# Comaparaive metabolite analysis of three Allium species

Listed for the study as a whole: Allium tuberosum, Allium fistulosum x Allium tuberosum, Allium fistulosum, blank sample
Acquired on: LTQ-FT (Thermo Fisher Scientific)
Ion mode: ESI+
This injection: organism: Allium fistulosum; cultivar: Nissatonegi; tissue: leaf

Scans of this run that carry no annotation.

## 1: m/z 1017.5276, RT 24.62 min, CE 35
378.9359=3,397.0550=25,415.3358=60,511.4138=3,555.1279=4,559.4054=15,577.3251=24,709.5446=7,723.5745=5,812.6022=6,823.1525=5,855.2441=100,870.8453=3,885.3646=7

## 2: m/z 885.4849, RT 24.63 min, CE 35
253.1951=6,271.2850=12,379.2457=4,397.3192=9,415.3607=21,433.2090=4,577.2338=16,579.1387=10,723.2891=100

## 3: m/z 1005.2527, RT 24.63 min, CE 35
352.8997=9,381.0091=10,463.0679=100,612.8672=7,833.0303=11,842.4976=53,913.9303=15,922.3441=13,926.9755=25,964.6296=9,967.7108=7,972.5281=25,986.2317=50,987.4966=19

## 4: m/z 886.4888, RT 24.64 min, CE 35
253.2089=6,271.2771=13,379.1880=4,397.2565=8,415.2760=21,577.4420=11,579.2286=9,723.2695=100,724.2807=5

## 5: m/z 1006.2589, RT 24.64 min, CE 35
287.1597=21,381.4575=7,463.1370=100,464.1947=22,666.6097=7,842.6050=32,882.5449=7,941.3010=24,942.3320=9,959.3857=11,974.0746=6,987.3059=48,988.2496=9,989.1935=7

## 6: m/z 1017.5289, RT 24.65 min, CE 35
379.3175=9,397.1767=29,415.3637=71,433.2707=13,525.1218=10,561.4772=11,577.4070=29,705.2372=8,723.3885=26,786.3400=10,855.3407=100,885.1890=8,932.8872=9,999.5240=29

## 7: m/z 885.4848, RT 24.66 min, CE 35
253.2795=9,271.2556=11,397.1836=9,415.3069=21,577.3543=14,579.2573=9,723.2418=100

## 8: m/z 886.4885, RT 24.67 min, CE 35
253.2612=4,271.1854=13,379.2147=4,397.2301=11,398.3204=3,415.2639=26,416.3530=5,433.1135=3,577.3318=13,578.2850=5,579.1914=7,723.2613=100,724.2715=36

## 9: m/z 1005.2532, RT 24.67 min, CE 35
287.0865=25,449.3097=5,454.7520=6,463.1546=58,574.1577=17,641.4424=8,835.4991=15,842.7794=30,922.4893=6,923.5116=14,940.0474=100,941.0690=27,986.3026=98,987.5784=8

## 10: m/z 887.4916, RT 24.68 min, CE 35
253.2103=6,380.3328=7,415.1769=14,416.2920=19,417.4114=7,577.1780=6,578.2283=12,579.2303=16,579.9984=7,723.3445=15,724.3130=77,725.3070=100,838.1301=7,869.1406=7

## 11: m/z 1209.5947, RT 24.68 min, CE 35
499.9588=46,505.1310=21,941.9877=30,943.5137=20,999.7133=83,1143.8436=100,1151.2056=43,1181.4332=42,1188.6841=23,1200.1827=35

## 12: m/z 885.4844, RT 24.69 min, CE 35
253.2226=7,271.2096=9,397.2720=8,415.3907=24,577.3652=13,579.1519=11,723.2892=100,849.2606=5

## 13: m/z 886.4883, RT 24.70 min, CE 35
253.2625=5,271.2235=10,397.2667=10,415.2806=24,577.2336=15,579.2013=8,723.3010=100,724.3663=7

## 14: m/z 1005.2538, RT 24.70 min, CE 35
383.0183=12,463.0402=55,685.4469=17,801.2961=19,840.1853=12,842.8167=67,888.7566=17,899.9139=16,930.1130=17,940.2472=40,956.6113=18,968.0565=18,982.3613=26,986.2883=100

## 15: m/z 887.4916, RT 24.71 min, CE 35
271.1474=14,397.3003=7,399.4713=8,415.2991=17,416.2292=19,417.3246=21,578.4944=10,579.3773=15,580.4910=9,723.5161=30,724.5749=69,725.4087=100,837.9023=8,851.2697=7

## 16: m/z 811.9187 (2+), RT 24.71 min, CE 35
666.2762=13,680.2589=52,681.0409=22,722.8607=15,736.8118=100,737.5289=49,788.5775=27,793.5954=13,802.3015=8,1066.5916=9,1164.5880=8,1165.5958=21,1166.6237=8,1222.5630=7

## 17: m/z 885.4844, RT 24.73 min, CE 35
253.3127=9,271.2418=13,397.3537=10,415.2605=19,577.3093=11,579.1506=10,723.2691=100,849.4633=4

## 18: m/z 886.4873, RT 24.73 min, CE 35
253.2017=7,271.1775=11,379.3262=3,397.2927=9,415.2523=24,577.2698=15,579.1391=9,723.2134=100,724.2816=5,849.2975=3

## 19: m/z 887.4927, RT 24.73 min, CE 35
271.1694=16,272.2292=11,398.3326=12,415.3141=12,416.3334=16,417.2455=9,577.4509=6,578.3636=11,579.2341=18,581.1674=6,723.3565=30,724.4484=85,725.3488=100,837.8773=7

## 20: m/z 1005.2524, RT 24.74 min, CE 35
463.1293=25,658.4569=17,760.2855=13,796.6328=12,825.0214=27,842.7626=13,896.8533=18,940.2031=66,952.8389=16,953.7673=13,960.4701=31,965.4227=16,986.3956=100,987.4567=17

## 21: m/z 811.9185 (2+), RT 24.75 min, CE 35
666.3694=19,680.2418=53,680.9586=19,722.8724=12,736.7919=100,737.5574=44,788.3425=15,789.0206=12,793.6962=10,802.1734=10,1066.5629=9,1164.7059=11,1165.6055=21,1222.5580=10

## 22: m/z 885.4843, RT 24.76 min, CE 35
253.2808=7,271.1970=14,379.3725=5,397.2507=10,415.3309=23,577.2546=14,579.1815=10,723.3582=100,849.3313=3

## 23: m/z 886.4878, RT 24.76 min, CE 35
253.2522=8,271.2598=14,379.2090=3,397.2181=8,415.2816=25,416.3790=5,577.2476=15,578.4031=5,579.1818=8,723.2704=100,724.3752=46,849.2960=4,867.3026=3

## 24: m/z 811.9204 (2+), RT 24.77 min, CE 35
666.1913=10,680.2234=43,681.0412=14,723.0582=13,736.9528=100,737.9712=8,788.5700=21,794.1236=8,802.1495=6,1066.5205=6,1164.4980=5,1165.5232=16,1166.5665=6,1222.5426=7

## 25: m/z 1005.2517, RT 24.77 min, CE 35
463.1346=47,509.3102=20,549.2340=19,560.9093=27,626.1334=18,740.8455=21,838.4222=12,842.6243=42,939.2000=28,940.4117=100,959.7322=21,977.4019=15,986.1826=94,987.5415=19

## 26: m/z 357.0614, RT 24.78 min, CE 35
325.0092=11,339.0526=100,340.9709=14

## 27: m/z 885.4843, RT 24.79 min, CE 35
253.2245=7,271.1884=15,379.3496=4,397.2822=10,415.3340=27,433.3784=4,577.2103=18,579.0779=12,723.2719=100,849.3080=3

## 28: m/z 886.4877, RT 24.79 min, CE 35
253.1819=6,271.2226=11,397.2734=11,415.2617=25,577.2703=17,579.2814=9,723.2576=100,724.3243=17,849.3450=4

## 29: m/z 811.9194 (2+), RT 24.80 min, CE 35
666.2729=9,680.4570=54,681.4976=6,722.8260=9,723.5131=5,736.4466=16,737.1382=100,788.5649=19,793.7255=8,802.1651=8,1066.4919=6,1164.5880=6,1165.5502=15,1222.5803=6

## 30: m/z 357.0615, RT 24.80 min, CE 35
324.9810=11,339.0891=100,341.0059=14

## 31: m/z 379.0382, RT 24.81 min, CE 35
310.0013=31,310.9797=100

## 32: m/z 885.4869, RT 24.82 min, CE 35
253.1557=7,271.1783=12,379.2541=4,397.3331=7,415.2219=27,577.2202=17,579.3340=8,723.2201=100,817.5425=3

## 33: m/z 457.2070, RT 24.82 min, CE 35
149.0204=4,151.1533=7,163.0737=5,191.2341=26,209.1007=63,309.2124=4,395.1955=4,397.0630=16,411.0410=6,421.0614=11,438.4859=4,439.1886=24,440.9463=100,442.0074=17

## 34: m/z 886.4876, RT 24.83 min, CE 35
271.2523=12,379.4112=7,380.3952=6,397.2983=6,398.2328=6,415.2710=25,416.3450=17,577.3851=10,578.3699=18,579.3594=10,580.2665=8,723.1865=65,724.2493=100,850.3615=5

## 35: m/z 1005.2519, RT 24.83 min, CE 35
463.0395=27,626.5978=39,769.8157=29,791.2056=46,795.8188=28,838.6914=40,903.9690=28,905.3927=60,940.0653=28,942.3550=74,944.8583=52,955.7131=41,959.9415=100,985.9675=95

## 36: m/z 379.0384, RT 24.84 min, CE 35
310.0453=42,310.9573=100

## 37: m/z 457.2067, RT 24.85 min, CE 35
151.1770=7,173.0768=5,191.2320=50,209.0909=100,395.0862=5,421.1257=14,438.5231=4,439.1252=13,440.9495=6

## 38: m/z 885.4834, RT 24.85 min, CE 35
253.2509=6,271.2936=14,379.2779=4,397.2343=10,415.2903=19,433.3179=4,577.2598=18,579.2623=10,723.2404=100,817.4722=5,849.1863=4

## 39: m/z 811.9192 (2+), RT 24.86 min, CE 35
666.3270=11,680.3185=49,681.0815=18,723.0495=15,736.8419=100,737.5610=29,788.3536=13,789.0378=10,793.6754=10,802.5721=7,1066.4915=7,1164.6670=9,1165.5585=17,1222.6069=6

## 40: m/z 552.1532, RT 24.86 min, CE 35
324.2087=14,385.9631=10,389.3695=5,425.1944=6,453.9454=4,470.0544=3,487.9525=3,489.0604=3,506.1664=7,510.9351=100,533.6067=6

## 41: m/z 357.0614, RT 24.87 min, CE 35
325.0662=11,339.0552=100,341.0556=14

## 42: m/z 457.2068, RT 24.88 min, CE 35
149.1834=4,151.1682=8,163.1946=5,173.1451=5,191.2301=45,209.1265=100,395.0465=6,421.0559=14,438.9876=14

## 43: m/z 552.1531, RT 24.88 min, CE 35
324.3013=14,325.2902=5,385.9639=11,413.9280=4,424.9990=6,456.2755=4,488.2715=6,494.6874=6,495.3296=4,506.2418=6,510.9977=100,533.3439=5,534.1134=6,536.6636=4

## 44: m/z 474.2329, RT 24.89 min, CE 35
233.2299=39,345.2069=25,368.4334=19,384.0744=29,385.0315=17,386.1887=33,397.9367=17,428.0268=96,430.1395=40,432.1943=25,455.9064=100,456.9510=79,457.9917=38,459.0881=38

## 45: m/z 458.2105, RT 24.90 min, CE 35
209.2436=22,210.1965=28,369.7025=22,398.0490=14,412.1222=10,422.1485=10,425.2076=10,426.9394=13,434.4738=10,440.0595=100,441.3516=21,441.9555=84,443.0304=41,448.9951=11

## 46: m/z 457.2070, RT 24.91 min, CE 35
149.1705=4,191.1239=46,209.0646=100,395.0480=6,421.1615=16,438.9701=17

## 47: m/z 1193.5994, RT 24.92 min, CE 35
855.3256=65,888.4534=11,929.1652=100,1047.3191=15,1057.5188=64,1097.8237=30

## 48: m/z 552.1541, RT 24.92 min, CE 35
324.2242=15,385.9922=12,414.3075=4,420.0464=4,422.8331=4,425.0351=3,438.5167=4,488.1098=4,506.0538=8,509.9007=3,510.9991=100,533.0298=6,534.1673=5,540.4501=7

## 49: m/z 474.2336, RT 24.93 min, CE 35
340.4208=22,350.1678=37,368.7855=59,385.0018=59,386.0922=23,387.1174=28,403.9457=38,428.0709=72,430.1527=45,433.2224=24,452.1885=31,455.8701=100,457.8551=52,459.1530=79

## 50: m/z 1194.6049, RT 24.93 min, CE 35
855.1124=46,946.1239=73,1044.8317=42,1170.4528=100

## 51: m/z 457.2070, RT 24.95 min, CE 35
147.1954=4,149.1376=3,151.1747=9,163.1983=4,173.2110=6,191.1614=44,209.0870=100,395.1219=6,421.0216=16,438.8957=23,441.0157=6,441.9413=3

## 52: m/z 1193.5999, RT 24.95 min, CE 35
438.8845=28,503.2599=70,569.2924=86,644.0233=20,725.3004=66,776.1870=47,855.1119=100,1031.4078=36,1056.2588=49,1161.3071=14

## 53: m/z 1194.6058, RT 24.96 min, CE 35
340.9555=34,352.2246=100,551.0825=20,679.2760=50,679.9755=40,694.2208=65,730.9311=85,1013.1084=37,1015.4669=29,1032.3579=67,1078.9031=60,1118.4547=49,1143.6694=19

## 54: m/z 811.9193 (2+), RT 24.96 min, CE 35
666.3227=12,680.2961=49,681.0572=16,722.8932=12,736.8427=100,737.5856=32,788.5431=19,794.0456=9,802.2582=10,1066.5540=8,1164.6824=8,1165.5789=18,1166.6088=6,1222.5747=8

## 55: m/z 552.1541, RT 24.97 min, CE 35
210.1935=9,324.3046=33,386.0177=28,438.5319=9,454.0518=15,470.8674=10,488.4011=12,489.2382=11,503.0129=8,505.9708=14,510.9305=100,523.8831=8,533.6769=21,534.5180=9

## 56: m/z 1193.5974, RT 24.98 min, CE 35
502.0407=16,569.2078=16,692.8546=4,696.9955=7,774.8594=27,811.5442=16,868.5958=45,965.3381=5,1031.0593=100,1073.4711=10,1087.6298=8,1118.2651=9

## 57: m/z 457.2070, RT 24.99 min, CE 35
151.1667=6,191.0858=21,209.0978=40,371.2588=4,397.0074=11,398.4373=4,411.1042=7,421.0273=5,436.1720=3,438.8975=29,440.9353=100,442.0268=24

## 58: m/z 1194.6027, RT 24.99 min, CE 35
575.3490=37,742.3802=16,771.4032=60,834.3706=13,837.2264=27,871.4332=100,874.5431=46,889.4469=47,897.8744=34,1064.5361=50,1097.4884=60,1132.0834=24,1150.4966=84

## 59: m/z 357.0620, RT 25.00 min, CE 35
325.0417=11,339.0991=100,341.0658=13

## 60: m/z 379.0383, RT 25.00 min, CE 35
310.0980=43,311.0438=100
